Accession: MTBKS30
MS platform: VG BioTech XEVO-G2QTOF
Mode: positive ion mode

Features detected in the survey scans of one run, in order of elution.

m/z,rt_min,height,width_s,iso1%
112.018,12.40,1.4e2,8,-
212.128,12.40,1.3e2,3,-
140.108,12.40,1.3e2,20,-
560.089,12.41,2.3e2,5,-
70.066,12.41,1.7e2,2,-
367.181,12.43,4.0e2,4,-
525.221,12.43,2.1e2,4,-
347.182,12.43,1.9e2,8,-
234.970,12.43,1.6e2,5,-
429.242,12.43,1.4e2,14,-
135.082,12.43,1.3e2,5,-
569.374,12.44,3.6e2,7,-
536.158,12.44,2.9e2,8,-
537.166,12.44,2.8e2,4,-
142.100,12.44,1.5e2,9,-
525.212,12.44,1.4e2,7,-
171.153,12.45,3.2e2,3,-
236.143,12.45,2.6e2,16,-
136.020,12.45,1.7e2,11,-
363.160,12.45,1.5e2,6,-
338.345,12.45,1.6e2,10,-
565.139,12.46,1.1e2,2,-
189.962,12.47,1.9e2,5,-
336.200,12.47,1.2e2,6,-
236.964,12.48,4.0e2,18,-
561.094,12.48,1.7e2,2,-
206.889,12.48,1.3e2,8,-
227.180,12.48,1.1e2,7,-
207.159,12.49,1.6e2,6,-
275.130,12.52,1.7e2,4,-
383.187,12.52,1.3e2,7,-
399.197,12.53,1.4e2,5,-
191.958,12.54,1.8e2,6,-
279.097,12.54,1.7e2,6,-
428.994,12.55,3.2e2,15,-
235.182,12.55,2.0e2,8,-
525.232,12.55,1.7e2,14,-
367.188,12.57,3.6e2,5,-
182.192,12.57,2.3e2,3,-
100.074,12.57,1.8e2,4,-
413.180,12.57,1.3e2,6,-
336.048,12.57,1.2e2,12,-
255.157,12.57,1.1e2,5,-
705.133,12.58,1.7e2,4,-
289.140,12.59,4.2e2,14,-
236.147,12.59,2.8e2,3,-
254.150,12.59,2.6e2,6,-
236.956,12.59,1.6e2,5,-
154.140,12.59,1.2e2,3,-
202.184,12.59,4.1e2,6,-
351.191,12.59,3.1e2,7,-
187.126,12.59,2.3e2,10,-
353.207,12.59,2.0e2,5,-
241.165,12.59,1.8e2,6,-
525.222,12.60,2.2e2,8,-
198.151,12.60,1.9e2,6,-
381.171,12.60,1.6e2,17,-
234.962,12.62,3.4e2,5,-
227.176,12.62,1.4e2,5,-
349.176,12.62,4.3e2,12,-
146.984,12.62,1.9e2,6,-
171.144,12.62,1.8e2,7,-
251.185,12.62,1.4e2,14,-
130.159,12.65,3.2e2,9,-
136.023,12.65,1.8e2,8,-
429.243,12.65,1.5e2,5,-
275.118,12.65,1.1e2,8,-
375.221,12.66,1.5e2,5,-
422.306,12.66,1.5e2,8,-
234.966,12.67,4.1e2,4,-
289.134,12.67,2.9e2,6,-
100.077,12.67,1.6e2,13,-
337.217,12.67,1.2e2,4,-
335.200,12.68,4.1e2,8,26
399.182,12.68,2.5e2,10,-
365.178,12.68,2.1e2,5,-
409.166,12.68,1.8e2,6,-
413.172,12.68,1.6e2,8,-
391.046,12.68,1.3e2,5,-
179.064,12.68,1.1e2,4,-
565.155,12.69,3.2e2,8,-
335.207,12.69,2.1e2,9,-
231.104,12.69,2.0e2,6,-
210.148,12.69,1.6e2,8,-
70.064,12.70,3.0e2,4,-
363.145,12.70,2.0e2,10,-
122.930,12.70,1.4e2,7,-
399.204,12.70,1.2e2,5,-
350.185,12.71,2.1e2,5,-
70.066,12.71,1.7e2,5,-
191.961,12.71,1.3e2,7,-
273.104,12.71,1.1e2,5,-
129.110,12.72,3.0e2,8,-
275.131,12.73,1.4e2,8,-
136.060,12.79,2.8e2,5,-
116.069,12.79,1.4e2,7,-
747.146,12.79,1.2e2,8,-
132.530,12.81,4.4e2,3,-
125.985,12.81,4.2e2,3,-
92.501,12.81,4.2e2,2,-
143.980,12.81,4.0e2,3,-
494.808,12.81,3.9e2,5,-
110.521,12.81,3.5e2,3,-
117.958,12.81,3.0e2,3,-
109.022,12.81,2.2e2,2,-
113.602,12.81,1.8e2,2,-
291.976,12.81,1.7e2,3,-
154.967,12.82,4.2e2,5,-
102.034,12.82,4.0e2,3,-
176.952,12.82,3.5e2,2,-
91.007,12.82,3.1e2,7,-
167.015,12.82,1.9e2,4,-
182.019,12.84,1.6e2,5,-
187.985,12.84,1.3e2,4,-
286.904,12.84,1.2e2,3,-
284.911,12.85,2.2e2,4,-
231.973,12.85,1.7e2,3,-
256.916,12.85,3.3e2,6,-
243.885,12.85,1.8e2,5,-
158.979,12.86,2.3e2,3,-
354.928,12.86,2.1e2,3,-
108.963,12.86,1.4e2,4,-
114.017,12.86,1.2e2,5,-
221.995,12.87,1.9e2,3,-
137.960,12.87,1.9e2,3,-
150.988,12.87,1.2e2,4,-
158.004,12.88,2.9e2,3,-
127.970,12.88,1.6e2,4,-
108.958,12.88,1.4e2,8,-
115.960,12.88,1.1e2,3,-
140.951,12.88,3.9e2,9,-
186.960,12.88,1.4e2,2,-
166.983,12.89,1.2e2,2,-
133.930,12.89,1.1e2,2,-
249.912,12.90,3.7e2,3,-
160.982,12.90,2.6e2,2,-
158.984,12.90,1.8e2,5,-
286.908,12.90,1.5e2,5,-
91.504,12.93,2.2e2,6,-
112.520,12.93,2.1e2,9,-
239.890,12.93,2.1e2,4,-
146.978,12.93,1.3e2,7,-
144.983,12.93,3.3e2,7,-
213.889,12.93,2.2e2,5,-
141.979,12.93,1.7e2,3,-
144.979,12.94,2.4e2,5,-
149.985,12.94,2.4e2,4,-
258.914,12.94,2.4e2,5,-
190.958,12.94,1.8e2,6,-
242.982,12.94,1.4e2,4,-
156.993,12.95,3.5e2,4,-
213.883,12.95,2.2e2,4,-
90.004,12.95,1.7e2,5,-
147.929,12.95,1.1e2,6,-
242.888,12.95,3.7e2,2,-
102.033,12.95,1.7e2,5,-
283.905,12.96,2.3e2,3,-
242.879,12.96,1.8e2,4,-
113.019,12.96,1.7e2,8,-
153.009,12.96,1.3e2,4,-
180.984,12.97,1.6e2,6,-
181.975,12.97,1.5e2,12,-
152.995,12.97,1.2e2,10,-
111.985,12.98,2.4e2,12,-
130.007,12.98,1.3e2,11,-
102.011,12.98,1.2e2,12,-
283.916,13.00,1.4e2,4,-
234.951,13.00,1.2e2,4,-
243.892,13.00,1.2e2,6,-
147.972,13.00,1.7e2,10,-
242.893,13.00,1.5e2,8,-
156.989,13.00,1.3e2,6,-
146.982,13.00,1.3e2,8,-
155.988,13.00,1.2e2,5,-
125.983,13.00,1.2e2,7,-
109.022,13.03,2.9e2,10,-
90.007,13.03,1.6e2,10,-
202.952,13.04,3.9e2,22,-
139.989,13.04,2.3e2,5,-
147.933,13.04,1.8e2,6,-
128.971,13.04,1.2e2,10,-
219.927,13.07,2.3e2,7,-
156.961,13.07,1.8e2,11,-
144.979,13.08,1.3e2,7,-
155.965,13.08,1.1e2,6,-
169.963,13.10,4.0e2,8,-
98.511,13.10,3.4e2,11,-
147.968,13.10,1.4e2,14,-
137.986,13.10,1.2e2,13,-
183.988,13.11,2.6e2,5,-
170.467,13.11,2.1e2,8,-
258.883,13.11,1.9e2,14,-
181.978,13.11,1.6e2,2,-
128.967,13.12,1.4e2,3,-
242.428,13.12,1.3e2,9,-
137.965,13.13,1.9e2,10,-
157.996,13.13,1.1e2,5,-
180.991,13.14,2.5e2,5,-
109.019,13.14,1.7e2,9,-
187.960,13.14,1.2e2,13,-
111.523,13.14,1.1e2,4,-
96.964,13.15,2.4e2,7,-
200.999,13.15,1.2e2,2,-
182.963,13.16,4.0e2,6,-
183.984,13.16,2.3e2,5,-
125.963,13.16,1.3e2,7,-
128.975,13.16,1.7e2,5,-
147.932,13.16,1.5e2,8,-
149.928,13.16,1.2e2,8,-
111.968,13.16,1.2e2,20,-
172.993,13.16,1.1e2,8,-
142.963,13.17,2.6e2,14,-
142.960,13.20,3.1e2,6,-
131.968,13.21,1.5e2,5,-
96.961,13.22,3.5e2,13,-
145.955,13.22,1.9e2,6,-
126.968,13.22,1.8e2,4,-
200.969,13.22,1.4e2,6,-
112.955,13.22,1.2e2,12,-
185.985,13.22,1.2e2,5,-
131.928,13.22,1.1e2,7,-
114.973,13.23,1.4e2,6,-
168.001,13.23,1.2e2,6,-
258.890,13.24,2.3e2,8,-
114.967,13.24,1.5e2,4,-
128.971,13.25,1.6e2,7,-
183.965,13.26,2.0e2,2,-
234.938,13.26,1.4e2,3,-
159.965,13.27,4.4e2,20,-
156.966,13.27,3.6e2,23,-
193.927,13.28,1.5e2,3,-
178.994,13.28,1.4e2,5,-
258.884,13.28,2.0e2,8,-
125.961,13.28,1.6e2,2,-
169.964,13.28,1.6e2,5,-
137.962,13.28,1.4e2,12,-
154.975,13.28,1.4e2,3,-
107.951,13.28,1.1e2,4,-
183.989,13.30,1.7e2,9,-
275.882,13.30,1.5e2,6,-
126.954,13.30,1.4e2,5,-
156.961,13.33,2.3e2,4,-
142.964,13.34,2.7e2,3,-
159.972,13.34,2.4e2,4,-
114.966,13.34,1.6e2,5,-
140.992,13.34,1.2e2,7,-
131.973,13.36,1.4e2,8,-
169.961,13.36,1.4e2,3,-
160.967,13.36,1.2e2,3,-
111.020,13.37,3.6e2,4,-
202.956,13.37,2.4e2,4,-
195.994,13.37,1.7e2,4,-
131.969,13.37,1.6e2,12,-
169.978,13.38,3.0e2,10,-
145.955,13.38,1.6e2,8,-
128.971,13.38,1.3e2,4,-
202.944,13.38,1.3e2,7,-
303.884,13.39,2.4e2,2,-
148.974,13.40,1.5e2,3,-
114.967,13.41,1.5e2,3,-
112.956,13.41,1.3e2,9,-
145.929,13.43,2.7e2,11,-
275.889,13.43,1.5e2,7,-
154.985,13.44,1.7e2,6,-
139.987,13.44,1.4e2,2,-
193.928,13.44,1.2e2,11,-
131.931,13.44,1.2e2,8,-
112.019,13.45,1.1e2,5,-
136.953,13.47,1.7e2,4,-
146.936,13.48,2.2e2,4,-
139.988,13.48,1.7e2,2,-
147.932,13.48,1.1e2,2,-
241.886,13.49,1.6e2,6,-
145.927,13.49,2.6e2,5,-
161.968,13.51,1.8e2,2,-
186.976,13.51,1.4e2,6,-
140.993,13.51,1.8e2,5,-
131.967,13.51,1.5e2,2,-
241.883,13.51,1.4e2,5,-
145.934,13.51,1.1e2,2,-
97.965,13.53,2.7e2,2,-
258.890,13.53,2.7e2,3,-
184.962,13.53,1.2e2,6,-
186.980,13.54,1.5e2,5,-
142.964,13.54,4.2e2,2,-
145.950,13.54,1.6e2,2,-
89.505,13.56,1.4e2,5,-
126.970,13.56,1.2e2,7,-
136.952,13.56,2.5e2,6,-
100.930,13.56,1.6e2,1,-
193.927,13.57,1.2e2,2,-
111.021,13.57,1.1e2,3,-
242.890,13.57,1.4e2,5,-
180.990,13.57,1.1e2,3,-
154.994,13.58,1.7e2,2,-
111.968,13.58,1.5e2,4,-
241.883,13.58,1.8e2,4,-
131.971,13.59,1.3e2,3,-
149.932,13.59,1.2e2,4,-
164.945,13.62,2.4e2,3,-
117.938,13.62,2.0e2,6,-
187.963,13.63,1.4e2,9,-
154.969,13.64,2.3e2,3,-
154.961,13.64,1.4e2,2,-
193.928,13.64,1.3e2,4,-
97.968,13.65,4.3e2,7,12
107.950,13.65,2.3e2,3,-
145.951,13.65,2.0e2,4,-
183.986,13.65,1.2e2,3,-
139.989,13.65,1.2e2,2,-
235.870,13.65,1.1e2,4,-
116.947,13.66,1.2e2,2,-
142.963,13.67,3.4e2,1,-
161.970,13.67,2.7e2,2,-
187.958,13.67,1.1e2,6,-
172.980,13.68,1.7e2,2,-
163.964,13.68,1.2e2,1,-
149.930,13.68,1.2e2,1,-
154.987,13.69,1.7e2,3,-
142.959,13.69,3.4e2,2,-
193.926,13.69,1.7e2,2,-
276.897,13.70,1.4e2,2,-
100.932,13.70,1.3e2,6,-
114.959,13.70,1.4e2,2,-
131.926,13.71,1.1e2,5,-
154.991,13.71,1.9e2,3,-
263.868,13.71,1.2e2,2,-
164.943,13.71,1.1e2,1,-
154.965,13.72,1.2e2,6,-
171.992,13.73,1.3e2,2,-
114.970,13.73,1.1e2,4,-
184.983,13.74,3.1e2,5,-
145.930,13.74,2.9e2,6,-
107.951,13.74,2.2e2,4,-
159.961,13.77,1.7e2,3,-
89.940,13.77,1.7e2,3,-
137.963,13.77,1.2e2,3,-
169.966,13.78,1.3e2,3,-
145.951,13.78,1.2e2,3,-
146.937,13.78,4.5e2,7,-
187.963,13.79,1.8e2,5,-
112.957,13.79,1.2e2,2,-
117.935,13.80,3.7e2,6,-
128.971,13.82,1.1e2,2,-
147.931,13.82,1.6e2,3,-
263.861,13.82,1.3e2,2,-
136.946,13.83,1.4e2,8,-
246.863,13.83,1.3e2,3,-
97.970,13.84,2.2e2,2,-
154.969,13.84,1.6e2,3,-
131.930,13.84,1.4e2,2,-
100.932,13.84,1.3e2,3,-
171.989,13.84,1.2e2,4,-
136.953,13.84,3.4e2,7,-
96.960,13.84,1.3e2,3,-
182.955,13.86,2.0e2,3,-
154.988,13.86,1.9e2,3,-
100.935,13.86,1.1e2,5,-
97.967,13.86,3.1e2,2,-
145.929,13.87,2.9e2,4,-
100.931,13.87,2.0e2,4,-
172.978,13.87,1.5e2,1,-
281.052,13.87,1.3e2,2,-
183.985,13.89,1.4e2,4,-
142.964,13.89,2.2e2,5,-
246.858,13.89,1.2e2,5,-
97.968,13.90,3.2e2,10,-
258.887,13.90,1.9e2,3,-
187.965,13.90,1.1e2,8,-
117.932,13.92,2.4e2,4,-
263.861,13.92,1.3e2,4,-
241.882,13.92,1.3e2,6,-
156.964,13.94,2.2e2,4,-
183.987,13.94,1.3e2,1,-
137.964,13.94,1.2e2,4,-
186.977,13.95,1.5e2,2,-
139.959,13.96,2.7e2,2,-
187.961,13.96,2.6e2,2,-
131.927,13.96,1.2e2,5,-
235.871,13.97,1.4e2,5,-
136.953,13.98,2.9e2,10,-
116.946,13.98,1.4e2,5,-
187.970,13.99,1.4e2,2,-
149.935,13.99,1.1e2,2,-
96.959,13.99,2.0e2,2,-
100.932,13.99,2.0e2,1,-
98.966,13.99,1.2e2,2,-
128.956,14.00,2.1e2,3,-
182.959,14.00,2.1e2,3,-
187.962,14.00,2.0e2,2,-
145.929,14.02,3.0e2,7,-
161.968,14.02,3.0e2,2,-
258.891,14.02,1.2e2,3,-
186.983,14.03,1.4e2,5,-
100.930,14.04,2.0e2,1,-
164.949,14.05,2.5e2,5,-
107.950,14.07,3.4e2,7,-
139.967,14.08,2.7e2,3,-
141.940,14.09,1.4e2,3,-
263.862,14.09,1.1e2,3,-
